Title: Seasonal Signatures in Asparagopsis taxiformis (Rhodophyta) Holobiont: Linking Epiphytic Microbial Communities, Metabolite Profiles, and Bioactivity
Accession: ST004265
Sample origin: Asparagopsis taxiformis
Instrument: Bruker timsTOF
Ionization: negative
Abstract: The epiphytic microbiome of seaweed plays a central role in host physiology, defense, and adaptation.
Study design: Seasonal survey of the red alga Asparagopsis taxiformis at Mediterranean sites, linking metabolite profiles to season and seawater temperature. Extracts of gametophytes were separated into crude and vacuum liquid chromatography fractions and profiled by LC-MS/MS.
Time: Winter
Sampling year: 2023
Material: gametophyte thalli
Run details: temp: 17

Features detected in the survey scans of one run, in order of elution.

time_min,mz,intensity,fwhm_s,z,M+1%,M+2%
0.16,322.8651,1.1e3,7,-,-,-
0.27,198.9543,1.1e3,6,-,-,-
0.28,500.8159,1.3e3,10,-,-,-
0.33,388.8366,1.5e3,16,-,-,-
0.48,204.9131,5.1e3,11,-,-,-
0.48,206.9107,4.4e3,7,-,-,-
0.48,201.9911,4.0e3,7,-,-,-
0.48,199.9930,3.5e3,7,-,-,-
0.51,426.6363,4.7e3,7,-,-,-
0.51,430.6308,4.1e3,7,-,-,-
0.51,384.8202,3.3e3,7,-,-,-
0.51,386.8192,3.1e3,7,-,-,-
0.51,185.0081,3.0e3,7,-,-,-
0.51,345.0166,3.0e3,9,-,-,-
0.51,263.0132,2.4e3,9,-,-,-
0.54,352.7510,4.9e3,7,-,-,-
0.54,380.7630,4.9e3,7,-,-,-
0.54,181.0541,4.6e3,5,-,-,-
0.54,181.0098,4.5e3,13,-,-,-
0.54,315.7895,4.0e3,7,-,-,-
0.54,432.6300,3.3e3,7,-,-,-
0.54,224.8157,2.8e3,7,-,-,-
0.57,390.6976,3.2e3,7,-,-,-
0.57,392.6965,3.0e3,7,-,-,-
0.60,258.8120,4.7e3,6,-,-,-
0.60,246.9818,2.3e3,8,-,-,-
0.60,284.8952,1.7e3,6,-,-,-
0.62,256.9963,4.8e3,7,-,-,-
0.62,338.9992,3.0e3,6,-,-,-
0.62,340.6778,2.8e3,10,-,-,-
0.62,322.9686,2.6e3,6,-,-,-
0.62,202.8362,2.6e3,12,-,-,-
0.62,187.0104,2.0e3,10,-,-,-
0.62,284.9916,1.7e3,6,-,-,-
0.62,294.6894,1.7e3,7,-,-,-
0.64,200.8381,4.6e3,16,-,-,-
0.64,240.9649,3.2e3,9,-,-,-
0.64,344.6734,2.6e3,10,-,-,-
0.64,198.8402,2.5e3,12,-,-,-
0.64,359.0154,1.9e3,8,-,-,-
0.67,220.9966,5.0e3,25,-,-,-
0.67,160.9772,4.8e3,10,-,-,-
0.67,332.9824,4.5e3,12,-,-,-
0.67,158.9978,2.6e3,14,-,-,-
0.67,360.9775,2.4e3,14,-,-,-
0.69,159.0152,1.7e3,9,-,-,-
0.74,392.6613,2.1e3,8,-,-,-
0.76,372.8235,3.3e3,23,-,-,-
0.76,515.5683,1.8e3,11,-,-,-
0.76,517.5662,1.4e3,10,-,-,-
0.80,439.6480,4.2e3,25,-,-,-
0.85,337.7408,3.2e3,103,-,-,-
0.85,309.8245,1.4e3,10,-,-,-
0.87,435.6531,2.4e3,20,-,-,-
0.87,434.6543,1.3e3,11,-,-,-
0.89,271.8447,4.1e3,18,-,-,-
1.01,190.9189,2.1e3,63,-,-,-
1.15,382.8183,1.6e3,30,-,-,-
1.15,200.8736,1.5e3,9,-,-,-
1.37,322.8628,2.1e3,110,-,-,-
1.46,298.9022,1.8e3,52,-,-,-
1.51,112.9860,1.6e3,11,-,-,-
1.52,256.8912,3.0e3,90,-,-,-
1.58,156.9435,2.0e3,115,-,-,-
1.66,200.8734,1.6e3,50,-,-,-
1.80,255.2335,1.5e3,10,-,-,-
1.80,116.9508,1.5e3,34,-,-,-
1.83,435.6532,1.3e3,21,-,-,-
1.87,366.7929,1.7e3,75,-,-,-
1.89,404.7253,2.9e3,78,-,-,-
1.92,531.6304,4.4e3,79,-,-,-
2.31,132.9821,1.4e3,26,-,-,-
2.38,416.7402,1.4e3,35,-,-,-
2.53,200.8737,1.3e3,12,-,-,-
2.55,116.9508,1.4e3,21,-,-,-
2.55,310.7758,1.3e3,11,-,-,-
2.55,173.0140,1.1e3,9,-,-,-
2.61,448.6406,2.7e3,131,-,-,-
2.66,292.7738,1.2e3,12,-,-,-
2.70,446.6412,3.8e3,124,-,-,-
2.70,202.9878,1.6e3,14,-,-,-
2.70,288.8878,1.1e3,11,-,-,-
2.75,166.8979,3.3e3,99,-,-,-
2.77,254.8181,1.9e3,98,-,-,-
2.77,176.9364,1.6e3,66,-,-,-
2.79,116.9507,1.1e3,7,-,-,-
2.79,450.7769,1.1e3,20,-,-,-
2.83,332.8175,1.7e3,101,-,-,-
2.88,255.2335,1.3e3,13,-,-,-
2.95,227.8308,1.2e3,10,-,-,-
2.99,426.6945,3.5e3,72,-,-,-
2.99,316.7927,1.5e3,42,-,-,-
3.04,244.9324,3.7e3,59,-,-,-
3.42,112.9861,1.6e3,7,-,-,-
3.42,176.9362,1.5e3,10,-,-,-
3.56,116.9508,2.3e3,137,-,-,-
3.56,370.8900,1.0e3,9,-,-,-
3.59,141.0173,4.3e3,156,-,-,-
3.59,388.8355,2.3e3,55,-,-,-
3.61,280.8750,1.3e3,15,-,-,-
3.63,285.8799,1.6e3,12,-,-,-
3.64,255.9020,1.8e3,55,-,-,-
3.64,255.2336,1.2e3,12,-,-,-
3.68,305.8761,1.3e3,8,-,-,-
3.69,172.8435,1.4e3,11,-,-,-
3.76,256.8915,1.7e3,65,-,-,-
3.78,264.9264,2.1e3,101,-,-,-
3.78,341.8702,1.6e3,56,-,-,-
3.80,235.9056,2.6e3,62,-,-,-
3.80,308.8846,2.3e3,62,-,-,-
3.80,322.8638,2.0e3,69,-,-,-
3.80,358.8593,1.8e3,17,-,-,-
3.83,338.8616,1.6e3,21,-,-,-
3.83,305.8761,1.4e3,11,-,-,-
3.85,156.9435,3.2e3,102,-,-,-
3.85,494.7993,2.1e3,53,-,-,-
3.88,262.9082,2.1e3,110,-,-,-
3.88,428.8280,1.6e3,65,-,-,-
3.88,346.8474,1.6e3,57,-,-,-
3.90,198.9541,1.5e3,67,-,-,-
3.93,144.9757,1.9e3,83,-,-,-
3.93,358.8590,1.4e3,9,-,-,-
3.97,288.8879,5.0e3,92,-,-,-
4.00,270.9431,1.3e3,6,-,-,-
4.04,181.0541,2.0e3,32,-,-,-
4.04,194.9063,1.7e3,61,-,-,-
4.11,344.8784,1.3e3,16,-,-,-
4.12,434.8448,2.6e3,101,-,-,-
4.12,500.8163,2.3e3,93,-,-,-
4.14,380.7634,2.2e3,24,-,-,-
4.16,378.7653,2.6e3,23,-,-,-
4.16,100.9859,2.6e3,160,-,-,-
4.16,350.8713,1.9e3,98,-,-,-
4.16,370.8907,1.2e3,5,-,-,-
4.16,450.8181,1.1e3,17,-,-,-
4.19,252.7519,1.5e3,6,-,-,-
4.21,364.8743,1.4e3,43,-,-,-
4.23,361.8670,1.9e3,43,-,-,-
4.23,411.8379,1.6e3,26,-,-,-
4.24,409.8379,2.0e3,24,-,-,-
4.24,256.8910,1.3e3,12,-,-,-
4.26,372.8233,2.4e3,48,-,-,-
4.29,420.1885,3.2e3,7,-,-,-
4.31,394.8518,5.0e3,92,-,-,-
4.31,370.8905,1.4e3,19,-,-,-
4.36,291.8966,1.9e3,58,-,-,-
4.38,470.7238,2.9e3,12,-,-,-
4.40,466.7276,2.4e3,22,-,-,-
4.40,144.9648,1.3e3,5,-,-,-
4.43,204.9713,1.4e3,11,-,-,-
4.45,380.7629,2.9e3,8,-,-,-
4.45,306.8983,2.3e3,109,-,-,-
4.48,378.7648,2.6e3,7,-,-,-
4.50,508.5895,2.1e3,9,-,-,-
4.50,289.9861,1.3e3,7,-,-,-
4.52,510.5883,2.0e3,6,-,-,-
4.55,322.8633,1.1e3,10,-,-,-
4.59,162.9605,2.0e3,195,-,-,-
4.59,506.8329,1.2e3,20,-,-,-
4.60,514.7143,2.6e3,10,-,-,-
4.62,516.7119,2.2e3,16,-,-,-
4.62,270.9430,1.3e3,6,-,-,-
4.62,364.8746,1.2e3,10,-,-,-
4.64,304.9324,3.9e3,16,-,-,-
4.66,400.8690,4.0e3,101,-,-,-
4.66,335.9748,1.8e3,13,-,-,-
4.69,286.8222,3.4e3,11,-,-,-
4.71,321.9734,1.6e3,7,-,-,-
4.71,323.9702,1.6e3,4,-,-,-
4.73,288.8202,3.0e3,13,-,-,-
4.75,182.9891,1.5e3,35,-,-,-
4.77,440.8614,2.3e3,131,-,-,-
4.78,216.8335,1.3e3,8,-,-,-
4.82,238.8861,3.0e3,24,-,-,-
4.82,369.9592,2.5e3,8,-,-,-
4.82,180.8273,1.3e3,9,-,-,-
4.84,195.1395,3.2e3,14,-,-,-
4.85,209.1551,1.8e3,19,-,-,-
4.85,253.1452,1.6e3,15,-,-,-
4.89,279.1609,1.5e3,20,-,-,-
4.96,236.0966,1.9e3,4,-,-,-
4.96,183.0668,1.8e3,19,-,-,-
5.00,492.5772,1.7e3,4,-,-,-
5.05,155.0718,1.8e3,7,-,-,-
5.05,395.2077,1.3e3,4,-,-,-
5.07,402.8346,2.6e3,7,-,-,-
5.07,455.2288,1.4e3,7,-,-,-
5.09,299.0454,1.7e3,24,-,-,-
5.10,464.6314,2.4e3,8,-,-,-
5.10,456.6401,2.3e3,6,-,-,-
5.14,244.9065,1.6e3,109,-,-,-
5.18,254.8897,1.5e3,6,-,-,-
5.20,158.9494,4.3e3,9,-,-,-
5.20,240.0795,3.0e3,27,-,-,-
5.20,202.8990,2.2e3,10,-,-,-
5.20,310.8785,1.7e3,76,-,-,-
5.20,204.8973,1.6e3,12,-,-,-
5.20,218.8317,1.5e3,33,-,-,-
5.22,207.0701,4.4e3,18,-,-,-
5.22,346.7393,2.0e3,5,-,-,-
5.24,129.0557,1.6e3,8,-,-,-
5.26,350.2068,1.7e3,13,-,-,-
5.28,504.5774,2.9e3,9,-,-,-
5.28,502.5797,2.8e3,8,-,-,-
5.28,261.0603,2.6e3,34,-,-,-
5.28,500.5817,1.9e3,4,-,-,-
5.30,396.7234,4.8e3,6,-,-,-
5.30,219.0702,3.1e3,13,-,-,-
5.31,392.7275,4.5e3,6,-,-,-
5.31,241.0754,1.6e3,25,-,-,-
5.31,301.0525,1.4e3,21,-,-,-
5.33,283.1924,2.7e3,15,-,-,-
5.33,215.1658,1.4e3,8,-,-,-
5.33,182.9892,1.2e3,14,-,-,-
5.35,281.1767,1.9e3,14,-,-,-
5.35,341.2340,1.4e3,7,-,-,-
5.37,448.6451,1.9e3,6,-,-,-
5.41,440.1826,5.1e3,9,-,-,-
5.41,221.0676,3.8e3,29,-,-,-
5.41,480.1756,2.1e3,6,-,-,-
5.41,365.1976,1.9e3,48,-,-,-
5.41,500.1244,1.7e3,5,-,-,-
5.43,508.6581,4.6e3,9,-,-,-
5.43,230.8491,2.7e3,7,-,-,-
5.43,177.0925,2.4e3,20,-,-,-
5.43,546.1132,2.1e3,9,-,-,-
5.45,364.0591,4.9e3,5,-,-,-
5.45,209.0856,4.1e3,9,-,-,-
5.45,351.2185,3.2e3,17,-,-,-
5.48,220.1474,4.4e3,6,-,-,-
5.48,345.1465,3.6e3,9,-,-,-
5.48,355.1515,3.2e3,5,-,-,-
5.52,164.0719,3.4e3,8,-,-,-
5.52,365.2339,2.7e3,14,-,-,-
5.52,343.2494,2.2e3,11,-,-,-
5.52,116.9507,1.4e3,16,-,-,-
5.54,309.1718,2.3e3,11,-,-,-
5.54,288.8879,1.7e3,36,-,-,-
5.57,608.5704,3.7e3,7,-,-,-
5.57,602.5777,3.7e3,8,-,-,-
5.57,500.6853,2.4e3,5,-,-,-
5.57,452.6642,2.2e3,5,-,-,-
5.57,454.6620,1.6e3,4,-,-,-
5.57,230.8116,1.4e3,4,-,-,-
5.59,221.0857,4.5e3,12,-,-,-
5.59,502.6831,1.7e3,4,-,-,-
5.61,305.1772,1.5e3,8,-,-,-
5.65,307.1920,2.2e3,16,-,-,-
5.65,242.8310,2.0e3,8,-,-,-
5.65,331.1921,1.9e3,25,-,-,-
5.65,572.5521,1.6e3,5,-,-,-
5.67,240.8334,3.8e3,8,-,-,-
5.67,393.1674,3.7e3,8,-,-,-
5.67,238.8357,1.8e3,6,-,-,-
5.69,313.1805,1.2e3,7,-,-,-
5.71,444.6404,3.4e3,6,-,-,-
5.71,312.9150,3.2e3,171,-,-,-
5.71,532.5723,2.2e3,5,-,-,-
5.71,446.6392,2.2e3,5,-,-,-
5.71,442.6427,2.2e3,6,-,-,-
5.71,622.4881,1.5e3,9,-,-,-
5.71,182.9890,1.2e3,14,-,-,-
5.73,315.1356,3.6e3,7,-,-,-
5.73,620.4902,3.1e3,15,-,-,-
5.73,530.5742,2.1e3,6,-,-,-
5.73,367.2135,1.2e3,7,-,-,-
5.75,458.6569,4.9e3,9,-,-,-
5.75,618.4919,3.0e3,15,-,-,-
5.75,467.8236,3.0e3,7,-,-,-
5.75,456.6592,1.9e3,5,-,-,-
5.75,462.6533,1.7e3,6,-,-,-
5.75,228.8137,1.5e3,33,-,-,-
5.75,350.8715,1.3e3,36,-,-,-
5.77,460.6548,4.6e3,9,-,-,-
5.77,463.8272,2.5e3,6,-,-,-
5.77,616.4939,1.6e3,12,-,-,-
5.77,170.8453,1.2e3,6,-,-,-
5.79,313.1202,3.8e3,7,-,-,-
5.81,161.1000,1.3e3,14,-,-,-
5.82,267.1609,4.5e3,8,-,-,-
5.82,300.0917,2.7e3,5,-,-,-
5.82,586.5697,2.3e3,7,-,-,-
5.82,588.5679,2.2e3,5,-,-,-
5.82,184.8231,1.6e3,9,-,-,-
5.82,404.8571,1.3e3,4,-,-,-
5.84,402.8589,2.6e3,6,-,-,-
5.86,309.2078,2.8e3,13,-,-,-
5.86,263.1660,2.0e3,10,-,-,-
5.88,551.1156,1.1e3,8,-,-,-
5.90,583.1433,1.7e3,8,-,-,-
5.91,578.5951,3.8e3,6,-,-,-
5.91,580.5939,3.3e3,7,-,-,-
5.91,576.5986,2.0e3,5,-,-,-
5.93,140.9785,2.7e3,160,-,-,-
5.93,321.2080,2.6e3,12,-,-,-
5.93,473.8726,2.1e3,6,-,-,-
5.95,315.1973,4.0e3,10,-,-,-
5.95,339.2187,3.3e3,8,-,-,-
5.95,271.2077,2.5e3,7,-,-,-
5.95,165.1288,2.2e3,6,-,-,-
5.95,520.7207,2.1e3,5,-,-,-
5.95,518.7227,1.8e3,4,-,-,-
5.95,351.2189,1.6e3,17,-,-,-
5.97,395.2478,3.9e3,6,-,-,-
5.98,369.2655,1.7e3,12,-,-,-
5.98,117.9288,1.6e3,15,-,-,-
6.00,244.9066,1.6e3,40,-,-,-
6.00,166.9577,1.4e3,27,-,-,-
6.02,269.1225,2.5e3,9,-,-,-
6.02,267.1612,2.2e3,4,-,-,-
6.02,336.2271,1.8e3,15,-,-,-
6.04,393.2319,4.0e3,7,-,-,-
6.04,204.9138,2.3e3,206,-,-,-
6.04,626.5822,1.7e3,7,-,-,-
6.04,249.1168,1.6e3,6,-,-,-
6.06,370.7166,2.5e3,5,-,-,-
6.08,311.2235,5.0e3,10,-,-,-
6.08,334.2110,1.8e3,11,-,-,-
6.10,227.1289,1.6e3,5,-,-,-
6.10,310.8784,1.4e3,37,-,-,-
6.11,237.1167,3.7e3,6,-,-,-
6.11,606.5403,3.1e3,5,-,-,-
6.11,600.5473,2.6e3,5,-,-,-
6.11,218.9319,2.5e3,6,-,-,-
6.11,276.7999,2.1e3,72,-,-,-
6.11,209.1552,2.0e3,9,-,-,-
6.11,442.7099,1.6e3,5,-,-,-
6.14,408.6724,3.0e3,6,-,-,-
6.16,347.2232,1.7e3,10,-,-,-
6.18,230.8116,1.6e3,71,-,-,-
6.21,238.8353,4.9e3,6,-,-,-
6.21,612.4962,3.5e3,6,-,-,-
6.21,242.8314,3.3e3,6,-,-,-
6.21,182.8253,3.3e3,34,-,-,-
6.21,184.8230,2.3e3,6,-,-,-
6.23,165.1287,4.5e3,10,-,-,-
6.23,614.4942,3.3e3,6,-,-,-
6.23,441.2501,2.9e3,7,-,-,-
6.23,363.2185,2.6e3,7,-,-,-
6.23,183.0671,2.6e3,11,-,-,-
6.23,409.2243,2.4e3,6,-,-,-
6.23,349.2024,2.4e3,14,-,-,-
6.23,283.1379,1.9e3,8,-,-,-
6.23,180.8275,1.5e3,22,-,-,-
6.26,622.4878,4.9e3,8,-,-,-
6.28,352.2139,3.4e3,6,-,-,-
6.28,207.1394,1.9e3,5,-,-,-
6.30,350.8713,1.3e3,7,-,-,-
6.32,313.1817,2.2e3,6,-,-,-
6.32,394.8519,1.3e3,15,-,-,-
6.33,520.5531,4.9e3,7,-,-,-
6.33,460.6355,1.8e3,4,-,-,-
6.33,452.6442,1.7e3,4,-,-,-
6.35,223.0286,2.0e3,4,-,-,-
6.35,144.9650,1.7e3,125,-,-,-
6.39,353.2342,2.9e3,7,-,-,-
6.39,487.9581,2.3e3,4,-,-,-
6.39,228.8137,1.7e3,31,-,-,-
6.39,241.2182,1.7e3,23,-,-,-
6.41,309.2077,2.9e3,14,-,-,-
6.41,117.9290,1.5e3,12,-,-,-
6.42,197.1551,1.6e3,11,-,-,-
6.44,433.7358,3.1e3,7,-,-,-
6.44,431.7377,2.8e3,4,-,-,-
6.46,553.5592,3.5e3,5,-,-,-
6.46,547.5644,3.3e3,4,-,-,-
6.46,652.5293,2.9e3,4,-,-,-
6.46,262.8221,1.5e3,16,-,-,-
6.48,589.0335,2.9e3,15,-,-,-
6.48,276.8001,2.8e3,35,-,-,-
6.48,583.6516,2.8e3,4,-,-,-
6.50,744.4869,4.5e3,5,-,-,-
6.50,742.4889,3.2e3,5,-,-,-
6.50,746.4851,3.2e3,7,-,-,-
6.50,704.5101,1.8e3,7,-,-,-
6.50,702.5149,1.6e3,5,-,-,-
6.57,323.2237,4.5e3,7,-,-,-
6.57,185.1551,3.1e3,7,-,-,-
6.59,337.2396,4.2e3,17,-,-,-
6.59,271.2288,4.1e3,10,-,-,-
6.61,339.1953,1.8e3,7,-,-,-
6.61,336.2285,1.3e3,7,-,-,-
6.63,662.9796,5.0e3,5,-,-,-
6.63,318.9978,4.6e3,5,-,-,-
6.63,299.2027,3.6e3,12,-,-,-
6.63,351.2191,1.9e3,6,-,-,-
6.63,465.0932,1.5e3,8,-,-,-
6.65,431.1728,4.2e3,8,-,-,-
6.65,425.1591,4.1e3,7,-,-,-
6.65,115.0403,2.9e3,5,-,-,-
6.65,513.0790,2.4e3,8,-,-,-
6.65,385.1661,2.3e3,5,-,-,-
6.65,271.2081,1.6e3,10,-,-,-
6.65,603.0168,1.3e3,10,-,-,-
6.68,543.2827,4.2e3,9,-,-,-
6.68,305.1413,4.0e3,6,-,-,-
6.68,625.4758,3.0e3,5,-,-,-
6.68,615.0086,2.8e3,5,-,-,-
6.68,505.2439,2.1e3,6,-,-,-
6.68,365.1655,1.4e3,8,-,-,-
